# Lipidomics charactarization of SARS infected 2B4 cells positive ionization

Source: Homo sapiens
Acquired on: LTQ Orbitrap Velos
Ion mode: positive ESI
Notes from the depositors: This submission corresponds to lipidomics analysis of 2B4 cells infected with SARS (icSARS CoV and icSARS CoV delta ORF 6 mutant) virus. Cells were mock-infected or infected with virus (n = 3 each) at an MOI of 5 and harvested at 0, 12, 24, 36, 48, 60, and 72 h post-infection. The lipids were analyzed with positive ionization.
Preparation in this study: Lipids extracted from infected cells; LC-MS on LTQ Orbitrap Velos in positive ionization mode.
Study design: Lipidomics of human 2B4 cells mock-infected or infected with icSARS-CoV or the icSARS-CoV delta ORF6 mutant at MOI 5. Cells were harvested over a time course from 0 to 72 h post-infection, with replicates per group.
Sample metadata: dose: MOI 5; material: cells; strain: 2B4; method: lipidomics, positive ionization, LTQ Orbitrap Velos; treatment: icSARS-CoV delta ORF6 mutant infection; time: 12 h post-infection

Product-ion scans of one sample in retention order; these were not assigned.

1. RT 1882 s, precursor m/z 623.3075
267.223	19
321.989	10
511.270	9
567.328	100
568.005	4
605.682	6
606.301	35

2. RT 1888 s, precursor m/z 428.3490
123.121	5
141.075	4
185.211	5
243.094	13
270.259	14
288.257	100
299.021	84
309.269	11
311.285	10
316.297	11
318.869	12
339.345	17
340.988	20
353.292	4
354.397	30
355.211	92
372.226	13
373.238	5
392.401	4
409.722	7
410.422	28
411.296	33

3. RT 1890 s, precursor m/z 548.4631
210.140	5
219.122	14
270.245	62
305.159	8
376.357	4
394.389	31
492.405	7
530.411	100
531.417	13
548.468	83

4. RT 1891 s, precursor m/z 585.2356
267.112	5
270.204	17
271.208	13
297.168	3
298.308	11
323.175	10
340.355	54
341.358	92
342.361	11
347.139	4
403.200	18
417.215	16
459.262	4
473.277	100
529.339	38
566.530	9

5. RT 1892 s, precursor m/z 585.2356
211.113	4
340.264	15
341.336	19
342.350	3
473.270	9
529.361	100
566.601	6
567.684	13
568.297	15

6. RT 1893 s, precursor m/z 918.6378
184.072	15
219.173	11
399.177	100
455.239	34
511.300	36
565.242	7
567.365	9
623.425	7

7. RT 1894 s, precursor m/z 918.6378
399.130	7
455.264	7
511.285	20
565.180	80
621.201	100
623.426	6
677.203	67
677.889	3
733.287	16

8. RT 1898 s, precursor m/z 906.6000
184.079	8
283.001	11
287.971	6
290.240	8
401.226	6
413.309	6
491.848	8
515.223	6
518.406	6
521.940	7
604.539	7
606.646	8
624.451	7
625.484	6
626.623	6
628.581	11
632.520	6
645.584	17
646.556	100
650.611	7
721.608	10
738.813	12
791.661	8
821.550	11
822.846	10
846.672	7
847.611	6
850.509	7
854.769	12
862.399	7
870.786	12
877.670	20
879.514	6
888.536	99
889.604	29
897.737	7

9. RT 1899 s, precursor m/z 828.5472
184.016	70
627.551	5
628.623	10
629.556	100
643.562	20
809.642	4
810.600	20

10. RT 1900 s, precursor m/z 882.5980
183.977	14
282.955	32
286.949	6
429.352	5
572.347	7
599.487	5
600.585	10
601.614	10
605.606	6
621.495	11
622.567	100
623.551	17
625.446	6
627.376	10
640.493	6
683.619	10
697.514	6
699.670	5
715.523	5
724.200	9
752.641	7
767.515	6
779.563	11
795.572	59
796.642	11
822.659	7
823.704	6
826.533	5
836.545	11
846.758	6
847.707	8
852.446	5
854.729	6
864.591	72
865.551	21
882.605	84

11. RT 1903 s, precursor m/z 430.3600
98.983	23
107.895	4
128.039	4
139.118	4
143.132	3
170.082	5
171.118	4
174.065	5
243.888	4
251.163	4
293.695	4
294.027	5
309.124	4
311.292	100
328.272	5
360.026	8
413.083	5

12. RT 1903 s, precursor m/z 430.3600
242.906	4
244.063	8
245.114	7
300.235	37
301.128	38
311.291	100
318.841	7
320.864	14
328.260	7
340.818	7
341.954	13
343.037	5
355.425	16
356.313	55
357.193	79
366.399	3
374.301	8
375.156	4
412.338	34
413.223	36

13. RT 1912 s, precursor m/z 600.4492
203.146	4
263.212	5
269.171	8
270.171	9
311.297	3
313.221	97
314.235	100
316.268	3
327.210	4
387.329	4
415.348	3
469.364	4
476.376	4
488.280	3
516.436	6
526.407	3
527.402	3
543.284	7
544.329	56
545.284	4
554.446	6
564.498	4
565.547	4
581.845	6
582.446	29
583.405	48

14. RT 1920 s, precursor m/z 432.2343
311.326	15
312.277	22
313.287	5
320.927	8
322.899	7
361.328	4
375.234	7
376.214	11
396.390	5
397.247	3
413.441	12
414.327	30
415.220	100

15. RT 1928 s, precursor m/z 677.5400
124.999	5
184.072	100
185.076	29
186.076	13

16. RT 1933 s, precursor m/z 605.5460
135.032	2
137.044	1
149.071	2
151.030	2
153.053	1
163.142	1
165.117	1
247.155	6
249.186	2
265.180	28
266.155	2
267.189	12
321.208	6
323.349	1
341.255	3
531.484	6
549.303	7
587.467	1
588.480	1
605.537	100

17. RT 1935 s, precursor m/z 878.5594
183.999	100
536.546	11
550.314	5
554.437	3
568.301	6
577.592	5
578.529	6
579.533	7
605.630	4
693.597	3
860.603	47
861.635	4
878.569	3

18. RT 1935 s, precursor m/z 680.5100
184.072	100
185.076	26
186.076	13
262.251	4

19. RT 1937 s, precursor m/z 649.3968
184.072	12
369.085	11
387.168	3
425.147	51
481.210	100
537.271	75
593.327	5

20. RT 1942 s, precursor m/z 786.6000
184.032	100
522.370	4
601.532	31
632.626	4
645.548	21
768.600	28

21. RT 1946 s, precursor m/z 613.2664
239.169	46
327.233	6
339.956	18
557.331	8
594.669	4
595.584	18
596.251	100

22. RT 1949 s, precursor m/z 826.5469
95.085	3
102.054	4
120.965	3
184.072	100
185.076	4
222.012	16
341.302	15
605.545	5
627.529	10

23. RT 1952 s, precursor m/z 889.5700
96.947	6
152.108	6
165.140	5
184.071	39
185.857	5
191.041	7
239.252	6
283.017	100
284.021	22
285.021	11
375.654	6
378.898	6
405.430	6
407.253	14
454.239	6
505.231	15
605.510	5
607.549	19
759.725	6
802.759	7
815.734	6

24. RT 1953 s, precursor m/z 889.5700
282.974	20
284.059	10
345.288	4
505.301	24
590.552	5
605.533	4
607.636	9
610.029	4
627.597	14
628.683	27
629.569	100
630.417	6
690.741	4
704.621	5
771.533	3
777.634	4
797.919	4
811.678	4
845.822	4
871.596	31
872.807	12
881.175	4

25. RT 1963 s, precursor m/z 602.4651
263.216	5
265.281	6
313.230	9
314.206	8
319.252	5
341.320	5
342.403	5
345.274	4
346.302	4
476.250	7
515.404	4
529.446	3
545.502	6
546.344	17
567.433	3
570.498	100
584.502	22
585.461	12
593.424	7
594.111	6

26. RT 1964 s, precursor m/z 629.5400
203.138	3
267.222	5
271.186	8
289.207	6
327.298	3
341.274	100
342.273	47
343.262	21
345.243	24
555.479	4
573.445	5
611.406	5

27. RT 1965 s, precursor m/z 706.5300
184.019	100
185.007	24
185.988	10
339.959	5
349.329	3
650.404	4

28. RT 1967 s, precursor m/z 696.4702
504.471	4
516.476	51
518.471	5
534.471	22
584.389	3
640.399	28
648.437	5
678.605	8
679.455	100

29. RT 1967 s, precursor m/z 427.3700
128.971	6
185.067	44
203.074	17
269.142	56
270.219	3
287.149	8
297.132	26
315.193	100
371.202	3

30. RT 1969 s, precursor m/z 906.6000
184.149	10
282.925	7
298.865	6
309.143	14
350.276	10
371.204	7
476.112	8
489.444	7
493.411	8
566.577	8
580.556	12
628.562	7
645.282	21
646.577	84
666.267	10
668.483	11
684.498	12
703.344	10
707.555	7
721.736	16
726.602	7
728.454	9
768.612	7
770.893	14
794.312	9
819.442	14
821.460	7
829.749	19
834.462	10
845.687	14
848.573	9
870.648	12
872.459	6
887.290	9
888.470	100
889.632	23

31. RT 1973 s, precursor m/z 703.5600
184.020	100
185.022	28
186.014	11
685.561	17

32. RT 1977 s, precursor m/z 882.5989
92.098	4
122.151	4
181.971	4
184.072	100
186.075	5
237.728	5
245.977	4
283.017	45
286.988	10
298.936	4
307.946	4
376.988	5
439.497	4
456.944	5
553.274	5
600.333	4
697.535	5
720.267	5
795.483	16
872.918	4
882.590	41

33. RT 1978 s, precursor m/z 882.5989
184.040	10
283.010	32
284.023	6
287.062	8
600.648	11
619.488	15
621.559	29
622.568	100
623.543	17
627.724	5
640.402	5
659.539	9
683.696	26
697.682	17
720.692	9
724.283	5
737.680	5
740.501	5
741.755	8
759.939	5
768.439	5
774.527	6
793.614	6
795.502	47
796.697	10
804.595	5
811.587	6
822.621	14
823.452	11
824.485	8
836.734	8
847.644	10
864.111	9
864.750	99
865.804	14
870.190	12

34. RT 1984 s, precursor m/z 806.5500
184.007	100
185.031	19
186.022	7
480.353	5
605.575	8
606.578	15
607.582	55
621.543	11
665.611	4
747.530	3
788.555	29
789.518	3
806.540	3

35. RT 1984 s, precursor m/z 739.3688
95.085	5
135.116	4
155.009	22
184.072	100
185.076	14
211.035	10
265.250	4

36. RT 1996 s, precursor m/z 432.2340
222.184	5
268.111	9
311.374	11
312.295	18
313.321	4
317.279	5
318.811	9
319.924	6
320.909	35
322.012	4
322.906	28
326.266	7
327.270	3
343.067	5
344.029	13
345.308	4
361.199	5
362.188	3
375.297	13
376.300	24
395.341	3
396.382	11
397.369	4
413.343	14
414.342	41
415.215	100
415.865	6

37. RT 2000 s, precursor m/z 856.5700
183.995	100
184.985	22
186.010	4
657.671	12
671.578	8
769.592	7
838.627	8

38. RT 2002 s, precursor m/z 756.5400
184.003	100
185.005	27
186.003	11
255.165	6
615.497	6
697.457	3
738.459	4

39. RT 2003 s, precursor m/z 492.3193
435.332	9
436.234	28
437.182	31
439.138	4
451.239	4
474.486	44
475.319	100

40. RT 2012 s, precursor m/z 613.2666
239.173	41
339.957	15
557.268	6
596.149	100
596.837	3
